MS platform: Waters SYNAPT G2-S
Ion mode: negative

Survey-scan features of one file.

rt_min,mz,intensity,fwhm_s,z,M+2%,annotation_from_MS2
2.40,212.002,1.5e6,17,-,-,
2.40,263.103,1.3e6,12,-,-,Phenylacetylglutamine; C13H16N2O4 [M-H]-
2.40,145.062,3.3e5,12,-,-,
2.40,250.071,6.2e4,20,-,-,
2.40,289.038,4.6e4,12,-,-,
2.40,127.051,2.7e4,12,-,-,
2.40,327.071,1.7e4,12,-,-,
2.40,383.043,1.7e4,16,-,-,
2.40,399.164,1.4e4,12,1,-,
2.40,401.180,1.1e4,20,1,-,
2.40,206.082,1.1e4,32,-,-,
2.40,162.056,9.8e3,24,-,-,
2.40,246.991,7.5e3,24,-,-,
2.40,210.077,7.4e3,16,-,-,
2.40,128.035,7.1e3,20,-,-,
2.40,165.055,5.5e3,16,-,-,
2.40,403.160,4.7e3,45,-,-,
2.40,401.144,4.4e3,37,1,-,
2.40,149.061,3.5e3,29,-,-,
2.40,357.118,3.4e3,29,-,-,
2.40,191.056,3.3e3,24,-,-,
2.40,361.113,3.3e3,24,-,-,
2.40,209.082,3.2e3,20,-,-,
2.40,355.102,2.9e3,41,-,-,
2.40,311.077,2.9e3,29,-,-,
2.40,409.113,2.7e3,20,-,-,
2.40,299.022,2.3e3,24,-,-,
2.40,341.033,2.2e3,37,-,-,
2.40,306.101,2.0e3,29,-,-,
2.40,175.040,1.8e3,17,-,-,
2.40,441.138,1.7e3,37,-,-,
2.46,287.022,4.4e5,17,-,-,
2.46,241.119,4.1e5,17,1,-,
2.46,367.102,8.0e4,20,1,-,C17H19O9-
2.46,207.066,2.9e4,17,-,-,
2.46,258.991,2.4e4,37,1,-,
2.46,173.045,2.0e4,17,-,-,
2.46,525.123,1.2e4,17,-,-,
2.46,171.066,1.2e4,29,-,-,
2.46,369.116,6.2e3,17,-,-,
2.46,309.105,6.1e3,12,-,-,
2.46,335.134,6.1e3,17,-,-,
2.46,371.133,3.2e3,25,-,-,
2.46,425.107,3.1e3,49,1,-,
2.46,197.129,2.3e3,24,-,-,
2.46,183.066,1.8e3,49,-,-,
2.52,230.012,6.0e5,24,-,-,
2.52,150.056,6.6e4,12,-,-,
2.52,242.012,2.2e4,15,-,-,
2.52,393.048,1.9e4,12,-,-,
2.52,415.032,1.9e4,20,1,-,
2.52,331.048,8.9e3,15,-,-,
2.52,525.231,4.6e3,12,-,-,
2.52,403.065,3.3e3,17,-,-,
2.52,261.042,2.2e3,15,-,-,
2.52,281.101,1.8e3,29,-,-,
2.52,454.135,1.7e3,37,-,-,
2.52,335.076,1.6e3,20,-,-,
2.60,257.012,2.7e4,13,-,-,
2.60,193.035,2.0e4,17,-,-,
2.60,177.055,9.6e3,13,-,-,
2.60,215.092,6.6e3,20,-,-,
2.60,439.122,5.1e3,17,-,-,
2.60,435.090,4.2e3,20,-,-,
2.60,389.084,3.7e3,17,-,-,
2.60,237.075,2.9e3,20,-,-,
2.60,195.050,1.9e3,29,-,-,
2.60,455.118,1.8e3,54,-,-,
2.66,201.113,4.7e4,17,-,-,
2.66,130.087,7.7e3,12,-,-,
2.66,269.100,5.7e3,17,-,-,
2.66,331.102,5.1e3,20,-,-,
2.66,347.134,4.5e3,17,-,-,
2.66,190.051,3.9e3,20,-,-,
2.66,341.123,3.3e3,33,-,-,
2.66,205.050,2.4e3,17,-,-,
2.66,149.060,2.3e3,17,-,-,
2.66,229.017,2.0e3,12,-,-,
2.66,405.174,1.9e3,41,-,-,
2.66,413.144,1.8e3,17,-,-,
2.66,301.037,1.7e3,34,-,-,
2.66,225.114,1.7e3,20,-,-,
2.74,203.002,3.2e5,13,-,-,C7H7O5S-
2.74,350.087,6.1e4,17,-,-,
2.74,123.045,3.4e4,17,-,-,
2.74,259.028,1.4e4,21,-,-,
2.74,239.090,1.3e4,24,-,-,
2.74,157.087,1.1e4,24,-,-,
2.74,469.133,5.8e3,12,-,-,
2.74,373.113,5.2e3,57,-,-,
2.74,345.154,3.9e3,17,-,-,
2.74,199.097,3.8e3,17,-,-,
2.74,372.069,3.6e3,17,-,-,
2.74,155.108,3.5e3,29,-,-,
2.74,179.071,2.5e3,12,-,-,
2.74,469.168,2.4e3,20,-,-,
2.74,421.169,2.2e3,21,-,-,
2.74,415.159,1.7e3,29,-,-,
2.80,245.012,2.3e4,17,-,-,
2.80,151.040,1.4e4,13,-,-,
2.80,165.055,9.8e3,17,-,-,
2.80,363.128,8.6e3,13,-,-,
2.80,243.123,5.3e3,24,-,-,
2.80,329.033,4.4e3,25,-,-,
2.80,254.995,4.2e3,12,-,-,
2.80,511.216,2.8e3,25,-,-,
2.88,187.007,5.9e6,12,1,5,C7H7O4S-
2.88,107.050,5.0e5,12,1,-,
2.88,397.001,3.1e5,12,-,-,
2.88,173.081,3.4e3,12,-,-,
2.88,265.071,1.7e3,17,-,-,
2.94,495.221,2.7e5,20,-,-,
2.94,273.006,3.1e4,12,-,-,
2.94,195.066,1.1e4,17,-,-,
2.94,557.258,3.2e3,28,-,-,
2.94,225.076,2.1e3,28,-,-,
3.00,203.001,1.1e5,12,-,-,C7H7O5S-
3.00,373.112,1.4e4,17,1,-,
3.00,123.045,1.3e4,15,-,-,
3.00,359.133,7.4e3,28,-,-,
3.00,395.094,7.2e3,24,-,-,
3.00,343.138,6.7e3,15,-,-,
3.00,218.996,6.5e3,24,-,-,
3.08,255.134,1.2e5,20,-,-,
3.08,375.128,3.8e4,17,1,-,
3.08,145.061,2.9e4,17,-,-,
3.08,401.141,1.9e4,17,-,-,
3.08,397.110,1.1e4,17,1,-,
3.08,165.055,1.1e4,17,-,-,
3.08,383.096,8.5e3,17,1,-,
3.08,199.097,4.0e3,20,-,-,
3.08,403.195,2.2e3,25,-,-,
3.08,221.079,2.1e3,13,-,-,
3.08,313.037,2.1e3,94,-,-,
3.08,287.149,1.8e3,28,-,-,
3.08,427.159,1.8e3,45,-,-,
3.14,185.082,8.9e4,17,-,-,C9H13O4-
3.14,207.063,3.8e4,17,-,-,
3.14,283.027,3.2e4,17,-,-,
3.14,193.050,1.3e4,24,-,-,
3.14,203.071,6.9e3,28,-,-,
3.14,135.045,4.5e3,25,-,-,
3.14,439.122,4.1e3,17,1,-,
3.14,205.050,2.8e3,17,-,-,
3.14,178.051,2.3e3,40,-,-,
3.14,147.045,2.0e3,17,-,-,
3.14,263.103,2.0e3,28,-,-,
3.14,455.152,1.8e3,12,-,-,
3.14,319.138,1.6e3,32,-,-,
3.22,439.159,7.3e3,28,-,-,
3.22,267.134,7.1e3,17,-,-,
3.22,497.236,5.9e3,24,-,-,
3.22,212.002,5.8e3,13,-,-,
3.22,239.090,5.1e3,17,-,-,
3.22,435.092,3.1e3,24,-,-,
3.22,299.022,2.9e3,17,-,-,
3.22,349.149,2.8e3,20,-,-,
3.22,285.007,2.4e3,21,-,-,
3.22,299.160,2.2e3,28,-,-,
3.22,445.187,2.2e3,20,-,-,
3.22,489.138,1.9e3,40,-,-,
3.22,445.170,1.7e3,28,-,-,
3.28,321.155,1.5e5,21,-,-,
3.28,264.087,3.1e4,28,-,-,
3.28,389.141,1.3e4,20,-,-,
3.28,297.043,4.0e3,17,-,-,
3.28,273.042,3.8e3,20,-,-,
3.28,393.117,3.5e3,20,-,-,
3.28,249.076,3.1e3,17,-,-,
3.28,323.159,2.9e3,20,-,-,
3.28,429.136,2.1e3,28,-,-,
3.28,209.045,2.0e3,25,-,-,
3.28,271.028,1.9e3,17,-,-,
3.28,451.120,1.7e3,33,-,-,
3.36,363.165,2.4e4,12,-,-,
3.36,236.093,9.8e3,32,-,-,
3.36,343.139,9.7e3,15,-,-,
3.36,403.160,6.9e3,20,1,-,
3.36,495.222,4.5e3,20,-,-,
3.36,275.023,3.8e3,15,-,-,
3.36,259.028,3.2e3,15,-,-,
3.36,431.153,3.1e3,28,-,-,
3.36,285.133,2.9e3,20,-,-,
3.36,425.142,2.3e3,20,1,-,
3.36,369.118,2.2e3,15,-,-,
3.36,162.023,1.9e3,20,-,-,
3.41,481.131,3.2e3,15,-,-,
3.41,460.153,2.2e3,28,-,-,
3.41,195.066,1.9e3,20,-,-,
3.41,471.184,1.8e3,28,-,-,
3.41,521.201,1.7e3,15,-,-,
3.47,453.175,3.3e4,15,-,-,
3.47,361.149,9.4e3,28,1,-,
3.47,449.201,6.5e3,12,1,-,
3.47,455.185,1.7e3,23,-,-,
3.55,215.002,9.6e4,12,-,-,C8H7O5S-
3.55,135.045,2.5e4,16,-,-,
3.55,248.096,2.0e4,20,-,-,
3.55,197.082,1.9e4,13,-,-,
3.55,219.064,1.5e4,13,-,-,
